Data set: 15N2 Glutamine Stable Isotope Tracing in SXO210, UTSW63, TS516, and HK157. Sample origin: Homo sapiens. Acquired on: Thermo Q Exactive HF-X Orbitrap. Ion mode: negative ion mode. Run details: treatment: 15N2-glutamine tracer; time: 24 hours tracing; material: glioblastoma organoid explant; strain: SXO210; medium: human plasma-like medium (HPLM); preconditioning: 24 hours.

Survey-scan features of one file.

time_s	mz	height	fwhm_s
72	802.577	2.5e5	12
72	780.590	2.4e5	14
72	763.512	2.3e5	17
72	83.507	1.9e5	10
72	804.576	1.8e5	18
73	736.529	6.1e5	14
73	846.623	5.6e5	17
73	255.222	5.2e5	10
73	255.245	4.3e5	8
73	107.956	3.6e5	8
73	195.139	3.5e5	11
73	793.580	2.6e5	17
73	312.299	2.4e5	15
73	852.612	2.3e5	14
73	221.024	2.3e5	12
74	98.025	6.4e5	66
74	277.144	5.6e5	16
74	325.166	5.0e5	15
74	239.202	4.2e5	12
74	740.524	3.5e5	12
74	255.256	3.0e5	12
76	135.974	5.1e5	27
76	788.524	4.0e5	16
76	161.894	3.0e5	31
76	155.071	2.6e5	28
76	243.196	2.5e5	27
76	223.170	1.7e5	10
76	793.560	1.7e5	6
77	768.556	6.4e5	17
77	791.543	5.1e5	15
77	847.627	3.3e5	24
77	251.201	3.3e5	10
77	112.052	3.0e5	24
77	202.903	3.0e5	15
77	257.176	2.9e5	22
77	226.189	2.8e5	9
77	99.045	2.6e5	27
77	285.186	2.4e5	10
77	697.485	2.2e5	18
77	225.149	1.6e5	16
77	283.110	1.5e5	9
77	720.497	1.3e5	11
78	460.763	5.5e5	26
78	762.508	5.4e5	17
78	671.466	5.3e5	17
78	222.158	5.1e5	14
78	724.530	5.0e5	16
78	844.571	4.8e5	15
78	235.134	4.8e5	15
78	728.523	4.7e5	17
78	138.944	4.7e5	23
78	141.938	4.6e5	68
78	765.527	4.5e5	14
78	849.606	4.1e5	16
78	239.092	3.7e5	12
78	241.181	3.7e5	17
78	791.564	3.6e5	18
78	732.495	3.3e5	25
78	714.508	3.2e5	9
78	207.139	3.0e5	25
78	164.895	2.7e5	26
78	329.152	2.6e5	16
78	137.910	2.3e5	30
78	311.150	2.1e5	15
78	843.596	1.9e5	7
78	343.995	1.7e5	7
78	224.166	1.3e5	11
79	184.984	5.6e5	219
79	792.575	5.5e5	12
79	419.257	4.6e5	18
79	738.508	4.1e5	11
79	353.216	3.8e5	17
79	309.170	3.7e5	18
79	197.155	3.6e5	16
79	179.014	3.1e5	17
79	737.534	3.0e5	28
79	311.126	2.8e5	9
79	533.288	2.5e5	24
79	683.474	2.3e5	22
79	201.904	2.2e5	40
79	241.108	2.1e5	15
79	283.147	2.0e5	12
79	168.999	2.0e5	14
79	311.223	2.0e5	7
80	743.543	5.2e5	22
80	283.177	3.5e5	19
80	204.904	3.3e5	15
80	145.050	2.9e5	26
80	312.254	2.6e5	12
80	300.026	2.2e5	15
81	555.273	5.4e5	17
81	135.916	4.8e5	30
81	461.265	4.0e5	23
81	96.009	3.9e5	31
81	111.937	3.8e5	136
81	192.115	3.6e5	15
81	241.039	3.4e5	39
81	283.354	2.9e5	32
81	531.273	2.8e5	20
81	283.191	2.5e5	30
